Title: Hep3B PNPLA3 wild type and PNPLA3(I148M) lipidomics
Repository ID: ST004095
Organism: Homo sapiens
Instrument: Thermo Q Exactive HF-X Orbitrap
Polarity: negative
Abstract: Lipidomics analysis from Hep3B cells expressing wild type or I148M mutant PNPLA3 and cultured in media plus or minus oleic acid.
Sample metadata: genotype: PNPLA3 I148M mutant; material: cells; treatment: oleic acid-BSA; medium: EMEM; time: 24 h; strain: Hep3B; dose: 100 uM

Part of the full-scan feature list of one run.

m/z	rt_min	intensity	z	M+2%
1227.7393	13.99	4.1e4	1	-
452.9227	13.99	3.7e4	-	-
299.9189	14.01	1.3e5	-	-
212.9104	14.01	9.6e4	-	-
329.0325	14.02	1.9e5	-	-
271.0159	14.02	1.6e5	-	-
1303.7860	14.02	4.9e4	1	-
384.9352	14.04	1.5e5	-	-
220.8771	14.04	6.0e4	-	-
219.8783	14.04	5.1e4	-	-
216.8791	14.04	4.9e4	-	-
1341.8252	14.04	4.3e4	1	-
310.9309	14.05	1.1e5	-	-
232.9863	14.05	1.1e5	-	-
484.9998	14.05	9.3e4	-	-
222.8778	14.05	8.6e4	-	-
236.9298	14.05	6.9e4	-	-
888.5770	14.05	6.5e4	-	-
868.6517	14.05	6.0e4	1	-
657.4745	14.05	5.0e4	-	-
224.8799	14.05	3.9e4	-	-
862.6078	14.07	1.7e5	1	-
300.0963	14.07	1.0e5	-	-
718.5396	14.07	8.5e4	1	-
858.5808	14.07	8.3e4	-	-
763.6039	14.07	7.6e4	-	-
204.9399	14.07	5.7e4	-	-
430.0689	14.07	4.9e4	-	-
314.1121	14.07	3.9e4	-	-
275.0763	14.07	3.8e4	-	-
904.6192	14.08	8.5e4	1	-
988.6935	14.08	8.3e4	1	-
264.9343	14.08	7.6e4	-	-
378.9183	14.08	6.3e4	-	-
294.9517	14.08	4.2e4	-	-
998.5323	14.10	6.8e4	1	-
650.5167	14.10	5.4e4	-	-
629.4433	14.10	5.1e4	-	-
992.5158	14.10	4.7e4	-	-
908.5567	14.10	4.1e4	-	-
685.5891	14.12	1.8e5	1	-
753.5769	14.12	1.5e5	1	-
777.5494	14.12	9.0e4	-	-
924.5285	14.12	7.4e4	1	-
1126.7469	14.12	5.3e4	-	-
1066.5204	14.12	4.5e4	-	-
248.9449	14.12	4.0e4	-	-
662.5737	14.13	2.0e5	1	-
730.5641	14.13	1.9e5	1	-
930.5461	14.13	1.5e5	1	-
917.6135	14.13	1.2e5	1	-
736.5851	14.13	8.5e4	-	-
870.6216	14.13	6.9e4	-	-
752.5607	14.13	6.1e4	-	-
714.5435	14.13	5.4e4	-	-
859.5851	14.15	1.7e5	1	22
816.6122	14.15	1.7e5	1	-
912.5718	14.15	1.4e5	1	25
811.5818	14.15	9.2e4	-	-
719.5852	14.15	6.8e4	1	-
1040.5046	14.15	4.4e4	-	-
1075.8840	14.15	4.4e4	-	-
980.5628	14.15	4.0e4	-	-
212.9644	14.15	3.8e4	-	-
993.5198	14.15	3.7e4	-	-
762.6011	14.16	1.7e5	-	-
932.6397	14.16	8.5e4	-	-
250.9645	14.16	4.8e4	-	-
665.6206	14.16	4.2e4	-	-
959.5902	14.16	3.9e4	-	-
904.5308	14.18	2.0e5	1	-
735.5823	14.18	1.5e5	-	-
898.5142	14.18	1.2e5	1	-
972.5177	14.18	1.0e5	1	-
1351.8477	14.18	7.1e4	-	-
882.5442	14.18	6.4e4	1	-
221.8784	14.18	4.2e4	-	-
762.3845	14.18	3.9e4	-	-
1397.8513	14.19	3.0e5	1	33
778.6363	14.19	8.8e4	-	-
865.5790	14.19	8.1e4	-	-
304.9138	14.19	7.9e4	-	-
966.4998	14.19	5.7e4	-	-
1034.4874	14.19	4.7e4	-	-
202.9391	14.19	4.0e4	-	-
1164.7622	14.21	3.1e5	1	30
1024.6613	14.21	3.0e5	1	23
965.6234	14.21	4.3e4	-	-
239.1285	14.21	4.0e4	-	-
840.6125	14.22	2.5e5	1	21
1464.8927	14.22	1.0e5	-	-
1097.8599	14.22	4.7e4	-	-
595.3253	14.22	3.7e4	-	-
897.6315	14.24	1.9e5	1	17
769.6242	14.24	1.3e5	-	-
527.4664	14.24	8.6e4	-	-
590.5517	14.24	6.8e4	-	-
991.6572	14.24	6.6e4	-	-
1556.1604	14.24	4.7e4	1	-
1196.7877	14.25	2.4e5	1	28
